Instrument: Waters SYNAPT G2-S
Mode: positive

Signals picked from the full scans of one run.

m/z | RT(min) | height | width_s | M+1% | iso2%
1170.455 | 5.98 | 1.8e5 | 11 | - | -
1040.570 | 5.98 | 1.8e5 | 9 | - | -
1100.663 | 5.98 | 1.8e5 | 13 | 95 | -
1170.016 | 5.98 | 1.5e5 | 5 | - | -
1040.516 | 5.98 | 1.5e5 | 12 | - | -
1039.569 | 5.98 | 1.5e5 | 11 | - | -
1101.604 | 5.98 | 1.5e5 | 12 | - | -
1039.349 | 5.98 | 1.4e5 | 12 | - | -
1170.704 | 5.98 | 1.3e5 | 9 | - | -
1040.742 | 5.98 | 1.3e5 | 7 | - | -
1100.778 | 5.98 | 1.2e5 | 9 | 65 | -
1169.638 | 5.98 | 1.1e5 | 5 | - | -
1169.577 | 5.98 | 1.1e5 | 9 | 77 | 6
984.854 | 5.98 | 1.1e5 | 11 | - | -
1101.956 | 5.98 | 1.0e5 | 9 | 6 | -
1039.737 | 5.98 | 1.0e5 | 11 | - | -
1169.016 | 5.98 | 9.6e4 | 14 | - | -
1039.290 | 5.98 | 9.4e4 | 12 | - | -
1039.900 | 5.98 | 9.3e4 | 4 | 49 | -
1170.955 | 5.98 | 8.5e4 | 5 | - | -
1040.683 | 5.98 | 8.2e4 | 12 | - | -
984.959 | 5.98 | 7.4e4 | 10 | 89 | -
1102.022 | 5.98 | 7.3e4 | 9 | - | -
1098.141 | 5.98 | 7.2e4 | 3 | - | -
1166.891 | 5.98 | 6.7e4 | 5 | - | -
1168.827 | 5.98 | 6.5e4 | 5 | 210 | -
1100.194 | 5.98 | 6.0e4 | 10 | - | -
985.171 | 5.98 | 5.8e4 | 10 | 32 | -
982.739 | 5.98 | 5.7e4 | 7 | - | -
985.117 | 5.98 | 5.7e4 | 9 | 60 | -
1040.963 | 5.98 | 4.7e4 | 9 | - | -
1037.279 | 5.98 | 4.6e4 | 8 | - | -
1167.942 | 5.98 | 4.6e4 | 3 | 117 | -
1166.824 | 5.98 | 4.5e4 | 6 | - | -
1099.591 | 5.98 | 4.0e4 | 7 | - | -
1100.075 | 5.98 | 3.9e4 | 3 | - | -
1171.893 | 5.98 | 3.9e4 | 8 | - | -
1168.518 | 5.98 | 3.7e4 | 3 | - | -
1099.943 | 5.98 | 3.7e4 | 8 | - | -
1102.893 | 5.98 | 3.4e4 | 5 | - | -
1168.627 | 5.98 | 3.2e4 | 10 | - | -
1096.736 | 5.98 | 3.2e4 | 9 | - | -
1171.633 | 5.98 | 3.2e4 | 3 | - | -
1046.685 | 5.98 | 3.2e4 | 7 | - | -
1165.839 | 5.98 | 3.1e4 | 3 | - | -
1168.068 | 5.98 | 3.1e4 | 8 | - | -
1098.782 | 5.98 | 3.1e4 | 6 | - | -
1177.027 | 5.98 | 2.9e4 | 3 | - | -
1178.392 | 5.98 | 2.9e4 | 7 | - | -
1167.006 | 5.98 | 2.8e4 | 6 | - | -
1038.736 | 5.98 | 2.6e4 | 8 | - | -
1102.369 | 5.98 | 2.4e4 | 7 | - | -
1037.344 | 5.98 | 2.3e4 | 6 | - | -
1037.402 | 5.98 | 1.9e4 | 10 | - | -
1107.372 | 5.98 | 1.7e4 | 5 | - | -
1168.204 | 5.98 | 1.7e4 | 10 | - | -
1108.133 | 5.98 | 1.7e4 | 6 | - | -
1100.486 | 6.02 | 1.2e5 | 12 | - | -
1169.389 | 6.02 | 1.2e5 | 11 | 95 | -
1100.427 | 6.02 | 1.1e5 | 12 | - | -
936.563 | 6.02 | 8.5e4 | 7 | - | -
1039.171 | 6.02 | 7.3e4 | 8 | - | -
1039.848 | 6.02 | 5.2e4 | 12 | - | -
936.400 | 6.02 | 4.6e4 | 8 | - | -
986.069 | 6.02 | 4.4e4 | 13 | - | -
1037.298 | 6.02 | 4.0e4 | 11 | - | -
1107.773 | 6.02 | 3.1e4 | 10 | - | -
1098.314 | 6.02 | 2.3e4 | 9 | - | -
1100.723 | 6.03 | 1.4e5 | 11 | - | -
1101.903 | 6.03 | 1.3e5 | 10 | - | -
1170.644 | 6.03 | 1.1e5 | 10 | - | -
1100.900 | 6.03 | 6.8e4 | 13 | - | -
1170.834 | 6.03 | 5.4e4 | 9 | - | -
1101.075 | 6.03 | 5.1e4 | 14 | - | -
1100.137 | 6.03 | 4.6e4 | 6 | - | -
1168.887 | 6.03 | 4.2e4 | 3 | - | -
1038.512 | 6.03 | 2.7e4 | 7 | - | -
1171.018 | 6.03 | 1.8e4 | 11 | - | -
1098.187 | 6.07 | 4.6e4 | 6 | - | -
1112.309 | 6.07 | 3.8e4 | 6 | - | -
995.431 | 6.07 | 3.7e4 | 3 | - | -
1112.427 | 6.07 | 2.8e4 | 10 | - | -
1112.491 | 6.08 | 2.7e4 | 8 | - | -
1181.706 | 6.10 | 6.8e4 | 6 | - | -
1050.576 | 6.12 | 5.2e4 | 8 | - | -
1181.588 | 6.12 | 5.1e4 | 9 | - | -
1050.408 | 6.12 | 2.9e4 | 9 | - | -
1181.513 | 6.12 | 2.1e4 | 10 | - | -
1112.106 | 6.14 | 3.2e4 | 9 | - | -
1050.746 | 6.14 | 2.5e4 | 8 | - | -
1112.670 | 6.14 | 1.8e4 | 5 | - | -
1177.455 | 6.14 | 1.7e4 | 9 | - | -
1100.544 | 6.15 | 6.1e4 | 4 | - | -
1050.526 | 6.15 | 5.8e4 | 9 | - | -
1050.859 | 6.15 | 2.6e4 | 7 | - | -
1112.135 | 6.15 | 1.8e4 | 10 | - | -
1050.631 | 6.17 | 4.4e4 | 12 | - | -
1112.196 | 6.17 | 4.2e4 | 9 | - | -
1190.971 | 6.17 | 3.0e4 | 8 | - | -
1196.014 | 6.17 | 2.3e4 | 10 | - | -
1181.772 | 6.19 | 3.5e4 | 5 | - | -
1170.446 | 6.23 | 2.7e4 | 7 | - | -
1100.720 | 6.23 | 1.1e4 | 4 | - | -
985.436 | 6.25 | 1.8e4 | 7 | - | -
1039.414 | 6.27 | 5.9e4 | 7 | - | -
1036.948 | 6.27 | 4.0e4 | 5 | - | -
1039.345 | 6.27 | 2.5e4 | 5 | - | -
1097.665 | 6.27 | 2.1e4 | 8 | - | -
1100.942 | 6.27 | 2.0e4 | 7 | - | -
1101.546 | 6.27 | 1.7e4 | 7 | - | -
1036.579 | 6.27 | 1.7e4 | 5 | - | -
1040.239 | 6.27 | 1.5e4 | 5 | - | -
1040.681 | 6.27 | 1.3e4 | 8 | - | -
1040.403 | 6.27 | 1.3e4 | 4 | - | -
1112.256 | 6.27 | 1.2e4 | 7 | - | -
1039.508 | 6.27 | 1.1e4 | 4 | - | -
218.154 | 6.28 | 7.7e4 | 3 | - | -
1181.957 | 6.28 | 4.1e4 | 5 | - | -
1181.826 | 6.28 | 3.3e4 | 5 | - | -
1181.647 | 6.28 | 2.5e4 | 9 | - | -
1170.263 | 6.28 | 2.1e4 | 5 | - | -
1170.201 | 6.28 | 1.7e4 | 4 | - | -
1182.140 | 6.28 | 1.2e4 | 6 | - | -
202.123 | 6.28 | 1.1e4 | 4 | - | -
936.512 | 6.28 | 1.0e4 | 6 | - | -
935.610 | 6.28 | 1.0e4 | 6 | - | -
1166.271 | 6.30 | 2.1e4 | 6 | - | -
1181.581 | 6.30 | 1.7e4 | 5 | 246 | -
1166.199 | 6.30 | 1.2e4 | 5 | - | -
1112.609 | 6.32 | 1.4e4 | 4 | - | -
995.488 | 6.34 | 1.1e4 | 7 | - | -
984.742 | 6.37 | 1.4e4 | 4 | - | -
1100.378 | 6.37 | 9.8e3 | 6 | - | -
1040.397 | 6.39 | 3.0e4 | 4 | - | -
1170.077 | 6.39 | 2.6e4 | 4 | - | -
1170.392 | 6.39 | 1.8e4 | 4 | - | -
1050.630 | 6.39 | 1.5e4 | 4 | - | -
1036.857 | 6.39 | 1.5e4 | 6 | - | -
1112.250 | 6.39 | 1.4e4 | 6 | - | -
1169.202 | 6.39 | 1.3e4 | 4 | - | -
1170.761 | 6.39 | 1.3e4 | 6 | - | -
1050.517 | 6.39 | 1.2e4 | 3 | - | -
1169.516 | 6.39 | 1.1e4 | 10 | - | -
1040.183 | 6.39 | 9.6e3 | 4 | 94 | -
1112.494 | 6.40 | 2.2e4 | 6 | - | -
1101.137 | 6.40 | 1.6e4 | 5 | - | -
1100.780 | 6.40 | 1.4e4 | 6 | - | -
1097.835 | 6.40 | 1.1e4 | 3 | - | -
1112.370 | 6.40 | 1.0e4 | 11 | - | -
1101.317 | 6.42 | 2.1e4 | 6 | - | -
1097.777 | 6.42 | 1.2e4 | 6 | - | -
1098.009 | 6.42 | 1.1e4 | 8 | - | -
1039.632 | 6.44 | 1.6e4 | 6 | - | -
985.640 | 6.44 | 1.5e4 | 6 | - | -
984.802 | 6.44 | 1.3e4 | 8 | 8 | -
985.376 | 6.44 | 1.1e4 | 6 | - | -
1170.012 | 6.46 | 1.7e4 | 8 | - | -
1169.451 | 6.46 | 1.1e4 | 5 | - | -
1100.474 | 6.48 | 1.1e4 | 7 | - | -
1101.896 | 6.48 | 9.6e3 | 5 | - | -
1097.902 | 6.50 | 1.2e4 | 7 | - | -
985.694 | 6.50 | 9.9e3 | 4 | - | -
1101.364 | 6.54 | 2.1e4 | 8 | - | -
1101.479 | 6.54 | 1.2e4 | 8 | - | -
1101.304 | 6.54 | 1.2e4 | 8 | - | -
1039.401 | 6.55 | 1.2e4 | 4 | - | -
1040.626 | 6.60 | 1.1e4 | 11 | - | -
1101.469 | 6.62 | 2.5e4 | 3 | - | -
1169.003 | 6.62 | 1.8e4 | 4 | - | -
1039.505 | 6.62 | 1.6e4 | 3 | 19 | -
1100.489 | 6.62 | 1.1e4 | 7 | - | -
1039.624 | 6.62 | 9.7e3 | 8 | - | -
1101.589 | 6.64 | 1.0e4 | 4 | - | -
151.112 | 6.75 | 5.0e4 | 5 | - | -
382.259 | 6.77 | 1.5e4 | 3 | - | -
346.168 | 6.82 | 1.5e5 | 4 | 15 | 4
179.143 | 6.82 | 2.9e4 | 3 | 13 | -
368.150 | 6.82 | 1.4e4 | 3 | - | -
230.248 | 7.31 | 1.8e4 | 3 | 15 | -
337.105 | 7.56 | 1.1e4 | 4 | - | -
304.300 | 7.80 | 3.8e4 | 5 | - | -
258.280 | 7.83 | 1.4e4 | 6 | 16 | -
520.340 | 7.84 | 1.6e4 | 3 | - | -
478.293 | 7.93 | 2.4e4 | 5 | - | -
520.340 | 7.95 | 2.8e5 | 3 | 25 | 4
542.322 | 7.95 | 1.8e4 | 6 | 28 | -
332.332 | 8.11 | 1.2e5 | 5 | 21 | 3
365.136 | 8.11 | 1.8e4 | 6 | 19 | -
421.233 | 8.16 | 2.1e4 | 3 | - | -
399.251 | 8.16 | 2.0e4 | 3 | 20 | -
489.210 | 8.18 | 1.3e4 | 3 | 28 | -
496.340 | 8.20 | 2.5e5 | 5 | 23 | -
335.126 | 8.20 | 2.4e4 | 4 | - | -
351.099 | 8.20 | 1.4e4 | 4 | - | -
600.432 | 8.20 | 1.2e4 | 9 | 32 | 10
517.335 | 8.22 | 1.4e4 | 4 | 34 | 6
644.458 | 8.22 | 1.1e4 | 9 | 31 | 9
332.332 | 8.23 | 4.6e5 | 3 | 21 | 2
402.358 | 8.27 | 1.6e4 | 4 | 23 | -
522.356 | 8.32 | 4.6e4 | 5 | 27 | -
